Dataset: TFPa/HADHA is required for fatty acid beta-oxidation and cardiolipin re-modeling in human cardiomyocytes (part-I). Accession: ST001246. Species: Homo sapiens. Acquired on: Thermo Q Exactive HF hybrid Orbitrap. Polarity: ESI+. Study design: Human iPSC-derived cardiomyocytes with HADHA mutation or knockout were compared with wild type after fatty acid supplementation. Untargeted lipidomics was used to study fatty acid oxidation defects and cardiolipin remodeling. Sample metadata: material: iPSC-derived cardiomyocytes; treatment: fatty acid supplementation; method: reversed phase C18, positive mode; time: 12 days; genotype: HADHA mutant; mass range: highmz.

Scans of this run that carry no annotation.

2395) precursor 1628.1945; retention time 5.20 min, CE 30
{184.073, 100%};{86.096, 9%};{768.593, 8%};{185.077, 6%};{125.000, 5%};{769.593, 5%};{629.550, 5%};{861.614, 5%}
{304.208, 5%};{630.553, 4%}

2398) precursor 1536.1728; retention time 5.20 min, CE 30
{184.073, 100%};{768.589, 15%};{86.096, 10%};{125.000, 5%};{1536.168, 4%}

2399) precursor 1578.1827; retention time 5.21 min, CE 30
{184.073, 100%};{86.096, 10%};{768.590, 8%};{125.000, 5%};{1578.185, 4%};{810.599, 4%}

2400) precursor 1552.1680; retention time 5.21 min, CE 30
{184.073, 100%};{86.096, 9%};{768.589, 8%};{1552.167, 5%};{784.586, 5%};{125.000, 4%}

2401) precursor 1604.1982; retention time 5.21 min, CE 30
{184.073, 100%};{86.096, 11%};{794.604, 11%};{810.600, 6%};{125.000, 5%};{1604.199, 4%}

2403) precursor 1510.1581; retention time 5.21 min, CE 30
{184.073, 100%};{768.591, 12%};{86.096, 9%};{742.572, 6%};{1510.140, 5%};{125.000, 5%}

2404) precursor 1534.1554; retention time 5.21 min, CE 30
{184.073, 100%};{86.096, 9%};{768.590, 9%};{792.588, 5%};{125.000, 5%};{304.202, 4%};{766.571, 4%}

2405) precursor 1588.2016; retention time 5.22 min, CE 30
{184.073, 100%};{794.604, 17%};{86.096, 12%};{125.000, 6%}

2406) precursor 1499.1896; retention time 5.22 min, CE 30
{184.073, 100%};{768.589, 11%};{86.096, 9%};{731.606, 4%};{125.000, 4%}

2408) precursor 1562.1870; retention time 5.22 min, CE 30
{184.073, 100%};{794.605, 11%};{86.096, 11%};{768.589, 11%};{125.000, 6%};{1562.185, 5%}

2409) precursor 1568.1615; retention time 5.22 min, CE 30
{184.073, 100%};{784.584, 13%};{86.096, 11%};{125.000, 6%};{1568.161, 6%}

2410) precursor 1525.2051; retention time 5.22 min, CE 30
{184.073, 100%};{86.096, 10%};{794.605, 9%};{125.000, 6%}

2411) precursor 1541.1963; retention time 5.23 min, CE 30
{184.073, 100%};{86.096, 11%};{810.600, 7%};{125.000, 6%};{731.606, 5%}

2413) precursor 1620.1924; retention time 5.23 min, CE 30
{184.073, 100%};{86.096, 12%};{811.605, 9%};{810.601, 9%};{125.000, 7%};{185.077, 5%}

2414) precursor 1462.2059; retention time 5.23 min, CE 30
{184.073, 100%};{86.096, 10%};{731.606, 7%};{125.000, 6%}

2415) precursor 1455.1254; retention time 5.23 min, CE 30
{184.073, 100%};{731.606, 8%};{86.096, 8%}

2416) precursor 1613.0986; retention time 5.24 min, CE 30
{361.273, 100%};{184.074, 53%};{364.261, 48%};{362.276, 34%};{81.070, 20%};{79.054, 19%};{91.054, 18%};{266.284, 18%}
{304.215, 17%};{95.085, 17%};{119.085, 16%};{93.070, 15%};{365.266, 15%};{121.101, 8%};{105.070, 8%};{203.180, 7%}
{86.097, 6%};{361.319, 6%};{147.117, 6%};{107.086, 6%};{109.100, 6%};{710.814, 6%};{794.608, 5%};{279.265, 5%}
{129.054, 5%};{1137.407, 5%};{97.065, 4%};{135.116, 4%};{85.594, 4%}

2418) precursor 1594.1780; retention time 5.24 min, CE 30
{184.073, 100%};{86.096, 12%};{185.077, 6%};{125.000, 6%};{811.603, 6%};{784.584, 5%};{810.601, 5%};{785.588, 5%}

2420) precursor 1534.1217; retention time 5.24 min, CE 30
{184.073, 100%};{811.603, 13%};{810.599, 11%};{86.096, 9%};{185.077, 7%}

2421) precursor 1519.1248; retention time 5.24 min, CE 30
{184.073, 100%};{795.610, 10%};{185.077, 9%};{86.097, 9%};{794.604, 9%};{125.000, 5%}

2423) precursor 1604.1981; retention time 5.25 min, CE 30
{184.073, 100%};{794.605, 12%};{86.096, 11%};{810.601, 7%};{125.000, 6%}

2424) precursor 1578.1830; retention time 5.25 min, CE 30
{184.073, 100%};{86.096, 13%};{794.605, 9%};{125.000, 7%};{1578.186, 4%};{784.586, 4%}

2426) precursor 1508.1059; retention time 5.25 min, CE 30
{184.073, 100%};{784.585, 22%};{86.096, 8%};{125.000, 4%}

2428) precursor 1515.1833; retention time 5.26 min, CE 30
{184.073, 100%};{86.096, 12%};{784.585, 7%};{125.000, 6%};{731.607, 5%}

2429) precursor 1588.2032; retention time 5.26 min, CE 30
{184.073, 100%};{794.607, 19%};{86.096, 11%};{125.000, 6%}

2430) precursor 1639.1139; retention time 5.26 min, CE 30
{361.273, 100%};{364.261, 50%};{79.054, 19%};{304.196, 18%};{583.505, 16%};{93.070, 14%};{95.085, 14%};{105.070, 9%}
{266.283, 9%};{203.181, 7%};{712.138, 7%};{81.070, 7%};{91.054, 6%};{119.085, 6%};{279.269, 6%};{107.085, 5%}
{129.055, 5%};{131.086, 4%};{109.101, 4%};{71.191, 4%};{133.101, 4%};{236.197, 4%}

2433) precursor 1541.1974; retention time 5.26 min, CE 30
{184.073, 100%};{810.601, 11%};{86.096, 8%};{731.606, 7%};{125.000, 5%};{1541.200, 5%}

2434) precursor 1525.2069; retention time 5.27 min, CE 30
{184.073, 100%};{86.096, 11%};{125.000, 7%};{185.077, 5%}

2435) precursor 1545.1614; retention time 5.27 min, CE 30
{184.073, 100%};{86.096, 12%};{1545.165, 8%};{185.077, 7%};{125.000, 6%};{734.569, 6%};{811.603, 6%};{810.601, 5%}
{735.572, 5%}

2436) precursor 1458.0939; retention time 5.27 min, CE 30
{184.073, 100%};{734.569, 22%};{86.096, 7%}

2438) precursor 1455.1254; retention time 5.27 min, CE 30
{184.073, 100%};{731.606, 9%};{86.096, 8%}

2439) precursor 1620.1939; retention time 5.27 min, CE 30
{184.073, 100%};{810.600, 15%};{811.604, 14%};{86.096, 11%};{125.000, 6%};{185.077, 6%}

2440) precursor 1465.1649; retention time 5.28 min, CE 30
{184.073, 100%};{734.569, 10%};{86.096, 9%};{731.605, 6%};{125.000, 5%};{1465.167, 5%}

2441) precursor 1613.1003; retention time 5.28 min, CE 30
{361.274, 100%};{364.260, 43%};{362.278, 33%};{95.086, 17%};{119.086, 16%};{91.054, 16%};{365.265, 15%};{304.217, 14%}
{203.180, 14%};{266.284, 13%};{107.086, 13%};{79.054, 13%};{93.070, 12%};{105.070, 12%};{81.070, 12%};{97.065, 11%}
{129.054, 6%};{131.086, 6%};{135.117, 6%};{184.073, 6%};{121.102, 6%};{279.270, 6%};{583.507, 5%};{109.101, 5%}
{133.101, 4%};{1350.489, 4%};{584.512, 4%};{1234.596, 4%}

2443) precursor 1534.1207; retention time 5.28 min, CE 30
{184.073, 100%};{810.600, 22%};{86.096, 8%}

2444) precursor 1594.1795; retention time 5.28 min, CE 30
{184.073, 100%};{86.096, 10%};{185.077, 6%};{811.606, 6%};{125.000, 5%};{784.584, 5%};{810.601, 5%};{785.589, 5%}

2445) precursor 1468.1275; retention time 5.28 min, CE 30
{184.073, 100%};{734.569, 21%};{86.096, 10%};{1468.131, 8%};{125.000, 5%}

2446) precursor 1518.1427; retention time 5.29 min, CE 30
{184.073, 100%};{86.096, 12%};{734.569, 10%};{784.585, 9%};{125.000, 6%};{1518.141, 6%}

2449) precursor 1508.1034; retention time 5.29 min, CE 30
{184.073, 100%};{784.585, 23%};{86.096, 8%}

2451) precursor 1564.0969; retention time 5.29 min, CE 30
{361.274, 100%};{364.261, 57%};{362.277, 34%};{656.569, 19%};{91.054, 18%};{655.566, 17%};{95.086, 17%};{79.054, 17%}
{81.070, 16%};{119.086, 15%};{365.264, 15%};{93.070, 15%};{266.284, 14%};{184.074, 12%};{105.070, 12%};{583.508, 11%}
{203.179, 11%};{133.101, 10%};{121.101, 9%};{107.085, 9%};{279.269, 9%};{584.512, 8%};{131.085, 8%};{129.055, 8%}
{725.531, 7%};{109.101, 7%};{724.527, 7%};{117.070, 6%};{97.065, 6%};{135.117, 6%};{83.085, 5%};{147.117, 5%}
{269.226, 5%};{171.116, 4%};{97.101, 4%};{484.281, 4%}
